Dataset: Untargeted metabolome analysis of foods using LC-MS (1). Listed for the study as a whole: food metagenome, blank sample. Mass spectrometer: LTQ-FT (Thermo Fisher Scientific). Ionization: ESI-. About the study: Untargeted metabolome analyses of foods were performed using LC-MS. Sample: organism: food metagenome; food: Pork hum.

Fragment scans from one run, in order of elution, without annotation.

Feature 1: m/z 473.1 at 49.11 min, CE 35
429.2	100
268.1	1
269.1	1

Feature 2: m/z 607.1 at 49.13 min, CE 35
547.0	100
409.0	61
413.1	58
193.0	32
197.0	29
265.1	25
261.0	14
309.1	14
353.1	12
526.4	11

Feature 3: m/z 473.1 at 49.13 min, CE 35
429.2	100
268.1	2
269.2	1

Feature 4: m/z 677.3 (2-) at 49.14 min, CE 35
655.4	100
660.4	17
669.8	9
576.5	4
440.1	4
661.4	4
656.8	4
654.3	3
343.1	3
606.3	3

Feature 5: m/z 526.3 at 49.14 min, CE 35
329.3	100
465.4	4
229.2	2
171.0	2
211.2	2
311.2	1
196.0	1
452.4	1
293.2	1

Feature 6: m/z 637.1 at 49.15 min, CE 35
577.0	100
438.9	74
223.1	53
616.5	53
413.0	44
291.1	25
607.3	22
309.0	21
265.1	20
197.0	12

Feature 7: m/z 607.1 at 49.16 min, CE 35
547.0	100
409.1	59
413.0	49
193.0	30
265.1	25
197.1	21
309.1	15
261.2	11
353.0	9
526.4	8

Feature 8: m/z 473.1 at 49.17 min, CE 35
429.2	100
268.1	3
269.2	3

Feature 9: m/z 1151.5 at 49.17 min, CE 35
1108.7	100
1090.5	68
1128.7	42
1107.9	42
1132.6	40
766.2	34
1134.7	27
1097.4	26
1035.9	22
818.5	20

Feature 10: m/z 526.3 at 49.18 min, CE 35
329.3	100
465.4	5
171.1	3
229.2	3
293.3	2
196.0	2
211.3	2

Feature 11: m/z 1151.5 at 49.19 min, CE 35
1133.4	100
928.5	82
1046.3	53
1053.4	41
1120.5	35
1130.7	26
968.9	24
1117.6	23
741.1	21
1050.7	21

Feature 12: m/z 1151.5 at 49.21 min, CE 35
1134.5	100
1108.5	66
1130.4	65
756.7	33
1109.8	30
1037.6	30
935.4	25
1094.8	25
1137.6	22
1126.4	21

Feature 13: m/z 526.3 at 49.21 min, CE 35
329.3	100
465.4	5
171.1	2
196.0	2
229.2	2
363.1	1

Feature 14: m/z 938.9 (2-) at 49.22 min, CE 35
921.1	100
847.5	25
962.5	22
915.3	18
897.4	10
1012.4	10
912.2	9
1077.5	7
799.4	7
907.9	7

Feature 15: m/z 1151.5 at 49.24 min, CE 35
1108.6	100
1133.4	56
1109.4	29
1090.4	27
1129.2	25
1038.1	23
1132.8	22
632.0	20
1046.6	17
1107.8	15

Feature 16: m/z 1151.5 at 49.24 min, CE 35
869.0	100
1134.6	87
1039.9	83
1121.8	83
1108.3	81
1105.2	79
1109.3	48
1120.1	47
967.1	45
1122.6	44

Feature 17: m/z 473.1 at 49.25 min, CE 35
429.2	100
268.0	14
269.1	11
311.2	2

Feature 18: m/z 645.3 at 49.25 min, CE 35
465.4	100
329.3	73
241.1	18
483.4	6
315.1	3
601.1	2

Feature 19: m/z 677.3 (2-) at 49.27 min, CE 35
654.3	100
655.2	2
633.5	2
1249.5	1
659.4	1
658.7	1

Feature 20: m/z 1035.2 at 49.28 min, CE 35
1017.6	100
1005.7	44
979.5	42
1016.5	32
1012.8	23
991.2	21
900.8	19
601.0	18
999.6	15
990.0	13

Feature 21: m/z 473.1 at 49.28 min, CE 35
429.2	100
268.0	38
269.1	25
311.1	5
413.2	2
341.2	1

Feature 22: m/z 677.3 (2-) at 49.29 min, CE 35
654.3	100

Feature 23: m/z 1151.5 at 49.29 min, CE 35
1134.5	100
1108.8	39
1130.9	35
1109.8	26
1129.9	21
893.0	21
1103.6	19
1121.4	17
1065.9	13
1110.7	12

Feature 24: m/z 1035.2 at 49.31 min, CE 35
930.9	100
1017.6	84
1016.4	69
973.6	51
1004.4	50
869.3	46
962.5	42
852.2	40
705.8	36
972.3	28

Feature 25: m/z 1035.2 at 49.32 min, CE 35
1018.8	100
974.4	84
1017.6	75
986.0	38
1006.5	31
960.9	28
507.3	28
885.4	24
853.5	22
947.1	20

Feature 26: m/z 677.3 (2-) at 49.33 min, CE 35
654.3	100
659.4	3
1264.5	2
631.2	2
633.3	2
1249.5	2
1105.6	1
655.2	1

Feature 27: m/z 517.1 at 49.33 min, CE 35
400.2	100
470.8	71
498.4	65
483.4	57
499.4	33
473.4	31
488.6	29
349.6	28
305.2	24
345.4	23

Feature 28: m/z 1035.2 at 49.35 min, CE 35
918.7	100
1017.4	84
473.3	83
998.6	55
990.7	49
991.6	45
663.4	43
937.5	36
334.9	29
1005.6	27

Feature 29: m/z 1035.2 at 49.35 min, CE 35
551.4	100
1018.5	94
1017.5	57
1013.5	51
1005.2	42
747.5	30
582.5	29
1005.8	27
713.4	27
825.5	26

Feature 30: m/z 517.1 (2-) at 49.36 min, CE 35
473.4	100
533.5	82
709.5	79
271.6	72
683.3	67
345.2	64
472.5	64
480.2	52
217.1	49
309.3	42

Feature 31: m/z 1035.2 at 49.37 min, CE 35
553.4	100
957.6	16
523.2	9
977.4	9
966.2	7
962.9	7
1018.9	6
1015.4	6
1022.5	5
991.1	4

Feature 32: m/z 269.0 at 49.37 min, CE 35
269.2	100
225.0	97
226.1	80
202.0	80
182.1	75
181.1	63
197.1	58
201.0	56
242.1	44
224.0	34

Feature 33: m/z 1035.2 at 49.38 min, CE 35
990.7	100
473.3	85
472.6	71
311.2	50
947.0	41
991.4	36
1011.4	30
742.9	29
551.5	27
983.1	25

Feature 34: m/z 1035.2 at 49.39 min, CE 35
553.4	100
957.6	24
1019.4	18
1014.9	12
523.3	12
977.6	10
971.0	10
832.0	10
583.1	10
1007.7	9

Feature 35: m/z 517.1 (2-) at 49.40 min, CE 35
499.2	100
533.5	49
309.1	45
413.1	36
481.4	34
261.3	33
551.4	30
269.2	29
508.4	29
479.3	23

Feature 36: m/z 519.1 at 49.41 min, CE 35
473.2	100
269.1	10

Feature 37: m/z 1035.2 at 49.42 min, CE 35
553.5	100
552.6	31
1014.6	27
1015.3	17
1006.1	15
473.3	15
957.5	12
1005.0	11
1019.8	8
885.2	7

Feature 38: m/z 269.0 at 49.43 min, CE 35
226.1	100
225.1	83
269.2	76
202.1	67
182.1	63
181.1	56
242.1	49
198.1	41
201.0	34
197.0	29

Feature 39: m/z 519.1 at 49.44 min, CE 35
473.2	100
269.0	9

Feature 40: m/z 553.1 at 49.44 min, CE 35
269.1	100
472.7	24
516.4	14
311.1	6
472.0	5
353.0	4
492.6	3
515.4	2
509.3	2
535.3	2

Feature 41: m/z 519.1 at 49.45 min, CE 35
473.2	100
269.2	9

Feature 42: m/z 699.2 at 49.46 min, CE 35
654.5	100
675.5	75
269.1	37
624.4	27
676.5	13
689.6	8
645.6	7
680.3	7
633.6	6
616.4	6

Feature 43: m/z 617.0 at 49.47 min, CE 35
531.1	100
572.8	71
369.0	67
425.1	49
513.1	22
556.4	16
325.0	14
270.1	13
527.0	12
269.1	8

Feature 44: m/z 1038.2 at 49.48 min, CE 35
554.4	100
1019.8	88
1000.9	75
993.6	68
1007.0	63
906.6	49
553.3	35
1008.1	32
1021.2	25
474.5	23

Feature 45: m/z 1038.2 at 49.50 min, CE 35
553.4	100
1020.5	34
951.3	34
993.9	33
1007.5	32
1019.8	28
554.4	22
964.0	21
1015.6	20
831.6	17

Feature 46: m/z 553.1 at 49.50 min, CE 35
269.1	100
472.7	27
516.6	20
535.0	6
311.1	5
471.5	3
439.6	3
492.5	2
515.7	2
382.5	2

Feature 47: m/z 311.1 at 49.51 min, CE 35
268.0	100
283.1	13
253.1	6
282.3	2

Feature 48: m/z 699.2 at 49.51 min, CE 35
654.4	100
675.2	66
676.0	29
655.2	21
645.3	14
624.3	12
269.1	11
681.5	7
625.0	6
676.8	5

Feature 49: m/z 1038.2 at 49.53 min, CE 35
553.5	100
993.9	79
1007.2	71
1019.6	65
1020.5	62
1015.7	49
879.6	48
806.4	47
475.3	46
916.4	42

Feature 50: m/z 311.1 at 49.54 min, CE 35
268.0	100
283.2	14
253.2	7
282.1	1
293.2	1

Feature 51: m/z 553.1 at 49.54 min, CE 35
269.1	100
472.7	28
516.5	15
471.8	6
311.0	4
535.1	3
492.5	2
538.3	2
352.9	2
534.4	2

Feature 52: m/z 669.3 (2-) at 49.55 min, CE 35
646.4	100
625.5	1

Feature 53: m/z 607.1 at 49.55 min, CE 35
546.9	100
409.0	63
413.0	52
561.2	49
193.0	32
197.0	27
554.4	23
265.1	23
309.1	13
215.0	13

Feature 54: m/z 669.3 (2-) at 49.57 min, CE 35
646.3	100
1089.6	3
625.2	2
651.5	1
616.3	1

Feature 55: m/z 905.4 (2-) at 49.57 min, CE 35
883.4	100
887.4	88
886.2	51
874.0	50
1538.2	41
861.2	37
667.2	35
1223.7	30
776.2	24
888.6	23

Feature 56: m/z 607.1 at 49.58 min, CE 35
546.9	100
409.0	62
413.0	45
193.0	32
554.5	31
561.1	26
197.0	17
265.2	16
309.0	14
261.2	14

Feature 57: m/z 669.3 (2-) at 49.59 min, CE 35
646.4	100

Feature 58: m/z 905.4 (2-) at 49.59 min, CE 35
883.2	100
1293.5	16
1335.9	5
884.0	4
473.3	4
874.9	4
887.3	3
888.1	3
861.3	2
872.5	2

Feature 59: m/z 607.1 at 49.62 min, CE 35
547.0	100
409.1	68
413.0	46
193.1	35
554.4	27
197.0	20
265.2	20
561.1	18
261.2	16
353.1	14

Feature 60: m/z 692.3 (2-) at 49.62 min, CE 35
611.3	100
633.8	98
1293.6	89
1294.6	79
612.3	78
673.9	26
1295.6	20
593.4	18
674.7	17
1026.4	17
